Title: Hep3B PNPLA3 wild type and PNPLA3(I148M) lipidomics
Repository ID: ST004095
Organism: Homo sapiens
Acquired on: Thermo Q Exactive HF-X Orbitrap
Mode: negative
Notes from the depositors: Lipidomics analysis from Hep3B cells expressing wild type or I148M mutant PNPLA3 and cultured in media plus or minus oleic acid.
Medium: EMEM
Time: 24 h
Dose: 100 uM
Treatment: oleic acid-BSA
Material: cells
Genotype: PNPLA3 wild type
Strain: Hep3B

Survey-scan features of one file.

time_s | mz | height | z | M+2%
787 | 864.6169 | 4.6e4 | - | -
787 | 474.2862 | 4.3e4 | - | -
788 | 816.5698 | 2.5e5 | 1 | -
788 | 704.5233 | 1.6e5 | 1 | -
788 | 1591.1690 | 1.4e5 | 1 | -
788 | 960.5509 | 1.4e5 | 1 | -
788 | 830.1638 | 7.0e4 | - | -
788 | 878.5902 | 6.3e4 | - | -
788 | 924.5113 | 4.9e4 | - | -
788 | 201.1444 | 4.8e4 | - | -
788 | 888.5410 | 4.7e4 | - | -
789 | 828.5752 | 1.8e5 | - | -
789 | 808.5879 | 7.9e4 | - | -
789 | 837.6125 | 5.8e4 | - | -
789 | 1618.1913 | 5.4e4 | - | -
790 | 900.5847 | 1.5e5 | - | -
790 | 214.1346 | 1.3e5 | - | -
790 | 941.5551 | 8.5e4 | - | -
790 | 681.6158 | 4.8e4 | - | -
791 | 846.5479 | 1.1e5 | - | -
791 | 859.6186 | 9.0e4 | - | -
791 | 857.5335 | 8.3e4 | - | -
791 | 914.5527 | 6.9e4 | - | -
791 | 822.5652 | 5.7e4 | - | -
791 | 1570.1036 | 4.9e4 | - | -
791 | 839.6053 | 4.8e4 | - | -
791 | 820.5651 | 4.8e4 | - | -
791 | 748.5702 | 4.4e4 | - | -
792 | 966.5662 | 1.9e5 | 1 | -
792 | 924.5943 | 1.5e5 | - | -
792 | 863.5659 | 1.2e5 | - | -
792 | 765.5279 | 7.3e4 | - | -
792 | 847.5844 | 6.6e4 | - | -
792 | 1028.5379 | 6.5e4 | - | -
792 | 511.4735 | 5.3e4 | - | -
792 | 804.1577 | 4.6e4 | - | -
792 | 1597.1196 | 4.2e4 | - | -
793 | 878.5144 | 3.2e5 | 1 | -
793 | 1379.8431 | 2.8e5 | 1 | 33
793 | 214.4708 | 1.0e5 | - | -
793 | 742.9106 | 9.3e4 | - | -
793 | 940.4852 | 8.8e4 | 1 | -
793 | 826.5005 | 7.8e4 | 1 | -
793 | 848.5892 | 6.5e4 | - | -
793 | 751.5467 | 6.1e4 | - | -
793 | 798.5277 | 6.0e4 | - | -
793 | 748.6165 | 4.9e4 | - | -
793 | 1532.0766 | 4.4e4 | - | -
793 | 1098.8615 | 3.9e4 | - | -
793 | 1503.1192 | 1.3e5 | 1 | -
793 | 1486.0833 | 8.7e4 | 1 | 72
793 | 742.1757 | 8.4e4 | - | -
793 | 736.6793 | 7.8e4 | - | -
793 | 748.4719 | 7.4e4 | - | -
793 | 737.6712 | 4.2e4 | - | -
793 | 315.2541 | 4.0e4 | - | -
794 | 873.5000 | 1.1e5 | - | -
794 | 1530.1370 | 8.8e4 | - | -
794 | 715.6131 | 7.8e4 | 1 | -
794 | 1328.8129 | 6.6e4 | - | -
794 | 761.5168 | 6.5e4 | - | -
794 | 440.4191 | 6.2e4 | - | -
794 | 923.5840 | 5.6e4 | - | -
794 | 212.9987 | 3.9e4 | - | -
794 | 827.6300 | 3.7e4 | - | -
795 | 1192.7576 | 2.4e5 | 1 | 26
795 | 1480.8897 | 2.4e5 | 1 | 42
795 | 799.6108 | 1.5e5 | - | -
795 | 940.5509 | 1.3e5 | - | -
795 | 869.5624 | 6.6e4 | 1 | -
795 | 825.6348 | 6.4e4 | - | -
795 | 1014.4884 | 5.9e4 | - | -
795 | 868.6074 | 5.7e4 | - | -
795 | 484.4451 | 5.2e4 | - | -
795 | 1008.4728 | 5.2e4 | - | -
795 | 816.6089 | 4.8e4 | - | -
795 | 841.6259 | 4.1e4 | - | -
796 | 915.5988 | 2.1e5 | 1 | -
796 | 840.5750 | 1.4e5 | - | -
796 | 839.5633 | 1.3e5 | - | -
796 | 874.5708 | 1.3e5 | - | -
796 | 946.5012 | 1.1e5 | 1 | -
796 | 595.3260 | 3.9e4 | - | -
797 | 212.9788 | 2.8e5 | - | -
797 | 803.5659 | 2.2e5 | - | -
797 | 811.5802 | 1.0e5 | 1 | -
798 | 853.6443 | 1.7e5 | 1 | -
798 | 727.6013 | 4.4e4 | - | -
799 | 649.5142 | 1.7e5 | - | -
799 | 777.6366 | 1.3e5 | 1 | -
799 | 622.5415 | 9.2e4 | 1 | -
799 | 690.5298 | 7.9e4 | - | -
799 | 407.1688 | 6.4e4 | - | -
799 | 901.5875 | 4.8e4 | - | -
799 | 311.2229 | 3.9e4 | - | -
799 | 1096.5240 | 3.7e4 | - | -
800 | 957.5701 | 1.6e5 | 1 | -
800 | 863.6015 | 9.7e4 | - | -
800 | 686.5737 | 5.3e4 | - | -
800 | 800.5600 | 7.2e4 | - | -
800 | 841.5788 | 6.2e4 | - | -
800 | 1269.7503 | 4.3e4 | - | -
800 | 1345.7959 | 4.0e4 | 1 | -
801 | 829.5954 | 1.5e5 | - | -
801 | 873.6698 | 8.9e4 | 1 | -
801 | 842.5898 | 6.7e4 | - | -
801 | 843.5926 | 6.2e4 | - | -
801 | 822.5270 | 5.7e4 | 1 | -
802 | 842.5332 | 1.1e5 | - | -
802 | 827.5907 | 7.7e4 | - | -
803 | 862.5977 | 1.3e5 | - | -
803 | 300.0965 | 9.5e4 | - | -
803 | 803.6272 | 7.4e4 | - | -
805 | 1353.8254 | 2.0e5 | 1 | 37
805 | 1034.5536 | 6.9e4 | - | -
805 | 1218.7319 | 4.7e4 | 1 | -
805 | 697.4701 | 4.0e4 | - | -
806 | 1008.5382 | 6.5e4 | - | -
807 | 1030.7047 | 1.6e5 | 1 | 25
807 | 1454.8735 | 5.4e4 | 1 | -
807 | 848.5438 | 5.2e4 | - | -
808 | 951.6251 | 4.0e4 | - | -
809 | 904.6198 | 1.2e5 | 1 | -
809 | 723.4863 | 7.3e4 | - | -
810 | 704.5237 | 1.6e5 | 1 | -
810 | 655.4965 | 8.8e4 | 1 | -
810 | 1192.7146 | 8.1e4 | 1 | -
810 | 1078.7251 | 4.7e4 | 1 | -
811 | 877.5828 | 6.2e4 | - | -
812 | 860.5609 | 7.9e4 | 1 | -
812 | 827.5653 | 4.5e4 | - | -
813 | 1066.6726 | 1.2e5 | 1 | -
813 | 1251.7939 | 1.1e5 | 1 | 30
813 | 674.5139 | 9.8e4 | 1 | -
813 | 1022.5530 | 4.1e4 | - | -
813 | 744.5957 | 3.7e4 | - | -
814 | 762.5663 | 3.4e5 | 1 | -
814 | 915.5982 | 2.4e5 | 1 | -
814 | 678.5293 | 4.8e4 | - | -
815 | 874.6091 | 1.9e5 | 1 | -
815 | 862.5585 | 1.3e5 | 1 | -
815 | 610.5411 | 1.0e5 | 1 | -
815 | 866.5159 | 8.4e4 | 1 | -
815 | 941.6123 | 5.7e4 | - | -
815 | 687.5217 | 5.5e4 | - | -
815 | 1528.1322 | 4.1e4 | - | -
815 | 528.4701 | 3.8e4 | - | -
816 | 860.5467 | 1.5e5 | 1 | -
816 | 824.5422 | 1.4e5 | 1 | -
816 | 568.5314 | 1.3e5 | 1 | -
816 | 892.5320 | 4.3e4 | - | -
817 | 798.5276 | 3.0e5 | 1 | -
817 | 966.5012 | 9.1e4 | 1 | -
817 | 852.5162 | 7.0e4 | - | -
817 | 1554.1448 | 5.1e4 | - | -
817 | 1500.1015 | 4.3e4 | - | -
817 | 598.5414 | 4.1e4 | - | -
817 | 928.5304 | 4.0e4 | - | -
817 | 843.6495 | 4.0e4 | - | -
818 | 904.5307 | 2.9e5 | 1 | 21
818 | 1464.8935 | 2.0e5 | 1 | 45
818 | 841.6474 | 1.8e5 | - | -
818 | 898.5143 | 1.8e5 | 1 | 18
818 | 912.5959 | 1.1e5 | 1 | -
818 | 1244.7489 | 9.3e4 | 1 | -
818 | 1538.1164 | 7.1e4 | 1 | -
818 | 1131.7613 | 4.6e4 | - | -
818 | 860.4976 | 4.2e4 | - | -
818 | 1130.7579 | 4.0e4 | - | -
818 | 269.2123 | 3.8e4 | - | -
818 | 972.5191 | 1.1e5 | 1 | -
818 | 882.5461 | 1.0e5 | 1 | -
818 | 853.5271 | 6.3e4 | - | -
818 | 1040.5052 | 5.7e4 | - | -
818 | 762.3819 | 5.1e4 | - | -
818 | 1034.4870 | 5.0e4 | 1 | -
818 | 1542.1473 | 4.8e4 | 1 | -
818 | 950.6097 | 4.8e4 | - | -
818 | 768.1819 | 4.7e4 | - | -
818 | 1529.1338 | 3.8e4 | - | -
819 | 788.5829 | 3.0e5 | 1 | -
819 | 859.6200 | 5.0e4 | - | -
819 | 950.5236 | 3.9e4 | - | -
820 | 842.6487 | 1.2e5 | - | -
821 | 214.4720 | 6.8e4 | - | -
821 | 454.4348 | 6.5e4 | - | -
821 | 955.5687 | 5.5e4 | - | -
821 | 988.6946 | 3.9e4 | - | -
822 | 886.5809 | 3.0e5 | 1 | -
822 | 637.5054 | 1.0e5 | 1 | -
822 | 808.5749 | 6.2e4 | - | -
822 | 847.6173 | 4.5e4 | - | -
823 | 925.5981 | 6.9e4 | 1 | -
823 | 948.5506 | 4.1e4 | - | -
823 | 239.1287 | 3.9e4 | - | -
824 | 681.5124 | 1.3e5 | 1 | -
824 | 954.5675 | 1.1e5 | - | -
824 | 264.9344 | 8.2e4 | - | -
824 | 1367.8408 | 7.3e4 | 1 | 40
824 | 903.5987 | 6.2e4 | - | -
824 | 242.9945 | 3.9e4 | - | -
825 | 749.5001 | 8.1e4 | - | -
825 | 888.5821 | 4.9e4 | 1 | -
825 | 496.4819 | 4.3e4 | - | -
825 | 1253.7563 | 3.7e4 | - | -
825 | 1329.8034 | 5.0e4 | 1 | -
825 | 1133.7041 | 4.1e4 | 1 | -
826 | 1180.7570 | 6.0e4 | 1 | -
826 | 1399.8678 | 4.6e4 | 1 | -
826 | 886.5212 | 4.3e4 | 1 | -
827 | 818.5359 | 1.0e5 | 1 | -
828 | 662.5345 | 7.4e4 | 1 | -
829 | 908.6394 | 3.1e5 | 1 | -
829 | 848.5429 | 1.4e5 | 1 | -
829 | 1480.8891 | 8.0e4 | 1 | 48
829 | 1082.6981 | 5.7e4 | 1 | -
829 | 227.0922 | 4.4e4 | - | -
830 | 838.5976 | 2.1e5 | 1 | -
830 | 594.5470 | 1.1e5 | 1 | -
830 | 962.6786 | 1.1e5 | 1 | -
830 | 956.6128 | 5.0e4 | - | -
830 | 401.0825 | 3.8e4 | - | -
831 | 627.5321 | 3.6e5 | 1 | -
831 | 1438.8788 | 2.2e5 | 1 | 43
831 | 866.5893 | 1.3e5 | 1 | -
831 | 1218.7341 | 7.5e4 | 1 | -
831 | 1178.7687 | 5.1e4 | - | -
831 | 816.6336 | 4.5e4 | - | -
831 | 1247.3088 | 4.1e4 | - | -
832 | 600.5131 | 3.5e5 | 1 | 37
832 | 840.5742 | 2.0e5 | 1 | -
832 | 636.5583 | 1.0e5 | 1 | -
832 | 868.6064 | 8.3e4 | 1 | -
832 | 704.5461 | 6.6e4 | 1 | -
832 | 1248.3094 | 5.3e4 | 1 | 65
832 | 891.6818 | 5.1e4 | - | -
832 | 1104.7431 | 4.8e4 | 1 | -
833 | 724.5219 | 7.7e4 | 1 | -
833 | 241.9961 | 7.3e4 | - | -
833 | 378.9184 | 6.4e4 | - | -
833 | 888.6789 | 5.2e4 | - | -
833 | 815.6344 | 5.2e4 | - | -
833 | 486.9968 | 4.4e4 | - | -
834 | 1277.8095 | 9.8e4 | 1 | 37
834 | 694.5994 | 4.1e4 | - | -
835 | 228.9055 | 1.2e5 | - | -
835 | 250.9646 | 4.6e4 | - | -
835 | 294.9525 | 4.3e4 | - | -
836 | 1050.6776 | 3.1e5 | 1 | 23
836 | 775.5149 | 5.5e4 | - | -
836 | 707.5288 | 5.2e4 | 1 | -
837 | 316.9478 | 8.5e4 | - | -
837 | 741.5440 | 5.9e4 | - | -
837 | 446.9058 | 4.6e4 | - | -
837 | 1045.8604 | 3.9e4 | - | -
838 | 232.9864 | 1.1e5 | - | -
838 | 1153.7659 | 5.9e4 | - | -
838 | 1303.7877 | 5.5e4 | 1 | -
838 | 204.9400 | 5.3e4 | - | -
838 | 1341.8260 | 4.4e4 | 1 | -
838 | 629.4434 | 3.9e4 | - | -
839 | 271.0160 | 2.0e5 | - | -
839 | 384.9354 | 1.9e5 | - | -
839 | 212.9105 | 8.8e4 | - | -
840 | 329.0326 | 2.0e5 | - | -
840 | 868.6522 | 5.1e4 | - | -
840 | 216.8793 | 4.9e4 | - | -
840 | 869.6561 | 4.5e4 | - | -
840 | 692.5454 | 4.2e4 | - | -
841 | 862.6089 | 3.5e5 | 1 | 45
841 | 764.5813 | 3.4e5 | 1 | 15
841 | 821.5918 | 2.8e5 | 1 | -
841 | 300.0965 | 1.1e5 | 1 | -
841 | 220.8772 | 6.1e4 | - | -
841 | 870.6214 | 5.2e4 | - | -
842 | 988.6947 | 3.1e5 | 1 | 20
842 | 310.9310 | 1.1e5 | - | -
842 | 792.6083 | 7.3e4 | - | -
842 | 904.6202 | 5.5e4 | 1 | -
842 | 715.5290 | 5.1e4 | - | -
842 | 359.0710 | 4.7e4 | - | -
842 | 520.9103 | 3.8e4 | - | -
843 | 753.5770 | 1.6e5 | 1 | 16
843 | 685.5895 | 1.4e5 | 1 | 13
843 | 998.5334 | 5.8e4 | 1 | -
843 | 275.0764 | 3.8e4 | - | -
844 | 930.5472 | 1.2e5 | 1 | -
844 | 777.5493 | 1.0e5 | - | -
845 | 862.5589 | 3.6e5 | 1 | 17
845 | 299.9191 | 1.7e5 | - | -
845 | 304.9140 | 7.4e4 | - | -
845 | 742.6315 | 7.4e4 | - | -
845 | 719.5862 | 7.3e4 | - | -
845 | 1159.7200 | 7.0e4 | 1 | -
845 | 924.5293 | 6.2e4 | 1 | -
845 | 817.6159 | 6.0e4 | - | -
845 | 430.0692 | 4.2e4 | - | -
846 | 662.5736 | 2.5e5 | 1 | 11
846 | 730.5641 | 2.2e5 | 1 | -
846 | 735.5828 | 1.6e5 | - | -
846 | 859.5846 | 1.3e5 | 1 | 32
846 | 917.6140 | 1.2e5 | 1 | -
846 | 811.5819 | 7.6e4 | - | -
846 | 236.9299 | 7.0e4 | - | -
846 | 1126.7472 | 6.5e4 | 1 | -
846 | 699.4970 | 5.5e4 | - | -
846 | 314.1123 | 4.3e4 | - | -
846 | 224.8800 | 3.8e4 | - | -
847 | 912.5721 | 7.4e4 | 1 | -
847 | 737.5812 | 5.5e4 | - | -
847 | 882.5427 | 4.4e4 | - | -
847 | 1075.8844 | 4.0e4 | - | -
847 | 665.6206 | 3.7e4 | - | -
848 | 762.6014 | 2.1e5 | 1 | -
848 | 816.6127 | 1.2e5 | - | -
848 | 972.5180 | 9.8e4 | 1 | -
848 | 222.8779 | 7.9e4 | - | -
848 | 966.5008 | 6.0e4 | 1 | -
848 | 657.4749 | 5.6e4 | 1 | -
848 | 858.5801 | 4.9e4 | - | -
848 | 720.5904 | 3.7e4 | - | -
848 | 1397.8523 | 2.1e5 | 1 | 38
848 | 904.5308 | 1.8e5 | 1 | -
848 | 898.5157 | 1.1e5 | 1 | -
848 | 736.5853 | 6.8e4 | - | -
848 | 865.5786 | 6.2e4 | - | -
848 | 1097.8605 | 5.4e4 | - | -
848 | 1040.5051 | 4.0e4 | - | -
849 | 1164.7624 | 3.7e5 | 1 | 29
849 | 1351.8473 | 9.1e4 | 1 | 42
849 | 778.6365 | 8.6e4 | - | -
849 | 207.0883 | 5.7e4 | - | -
849 | 721.5854 | 3.9e4 | 1 | -
850 | 1024.6613 | 1.9e5 | 1 | 23
850 | 626.5279 | 9.8e4 | 1 | -
850 | 932.6390 | 8.7e4 | 1 | -
850 | 482.4662 | 6.1e4 | - | -
850 | 1464.8937 | 5.8e4 | 1 | -
850 | 219.8783 | 5.2e4 | - | -
850 | 750.5325 | 4.6e4 | - | -
850 | 935.6579 | 3.9e4 | - | -
851 | 653.5482 | 9.7e4 | 1 | -
851 | 647.4659 | 6.8e4 | - | -
851 | 537.5253 | 5.1e4 | - | -
852 | 897.6321 | 2.7e5 | 1 | 15
852 | 840.6127 | 2.3e5 | 1 | -
852 | 1196.7882 | 2.2e5 | 1 | 36
852 | 590.5515 | 1.2e5 | 1 | -
852 | 991.6581 | 1.0e5 | 1 | -
852 | 770.6306 | 5.1e4 | 1 | -
853 | 846.5980 | 2.8e5 | 1 | -
853 | 826.6406 | 1.5e5 | 1 | -
854 | 845.6111 | 9.8e4 | - | -
854 | 939.6056 | 6.0e4 | - | -
855 | 769.6228 | 1.3e5 | - | -
855 | 1036.5704 | 1.2e5 | 1 | -
855 | 934.6544 | 8.6e4 | - | -
855 | 889.5780 | 8.1e4 | - | -
855 | 970.5884 | 6.3e4 | - | -
855 | 242.1759 | 4.0e4 | - | -
856 | 783.5747 | 9.5e4 | - | -
856 | 344.9791 | 8.0e4 | - | -
856 | 866.6293 | 7.9e4 | - | -
856 | 1367.8430 | 5.3e4 | - | -
856 | 933.5881 | 4.2e4 | - | -
857 | 818.5738 | 3.4e5 | 1 | -
857 | 965.6432 | 2.4e5 | 1 | -
857 | 1030.5526 | 8.2e4 | 1 | -
857 | 288.9366 | 5.1e4 | - | -
857 | 510.4973 | 4.4e4 | - | -
858 | 871.6160 | 2.8e5 | 1 | -
858 | 743.6050 | 1.9e5 | 1 | -
858 | 674.4852 | 7.1e4 | - | -
858 | 962.5654 | 2.1e5 | - | -
858 | 1261.8163 | 1.2e5 | - | -
858 | 910.6428 | 1.0e5 | - | -
859 | 726.6455 | 2.6e5 | - | -
859 | 786.5276 | 1.1e5 | - | -
859 | 688.5889 | 1.1e5 | - | -
859 | 989.5840 | 1.0e5 | - | -
859 | 942.5721 | 8.5e4 | - | -
859 | 812.5833 | 5.4e4 | - | -
860 | 900.5299 | 1.8e5 | 1 | -
860 | 836.6189 | 1.7e5 | - | -
860 | 884.5612 | 1.5e5 | - | -
860 | 849.5981 | 1.4e5 | - | -
860 | 946.5868 | 9.4e4 | - | -
860 | 936.5502 | 8.3e4 | - | -
860 | 916.5691 | 8.0e4 | - | -
860 | 1594.2006 | 7.9e4 | - | -
861 | 1138.7464 | 1.3e5 | 1 | -
861 | 770.9603 | 9.1e4 | - | -
861 | 208.1519 | 7.7e4 | - | -
861 | 280.9831 | 6.6e4 | - | -
862 | 906.5464 | 2.0e5 | 1 | -
862 | 994.5995 | 1.9e5 | 1 | -
862 | 1620.2143 | 1.8e5 | - | -
862 | 1584.1941 | 1.6e5 | 1 | 65
862 | 988.5803 | 1.3e5 | - | -
862 | 832.1758 | 9.6e4 | - | -
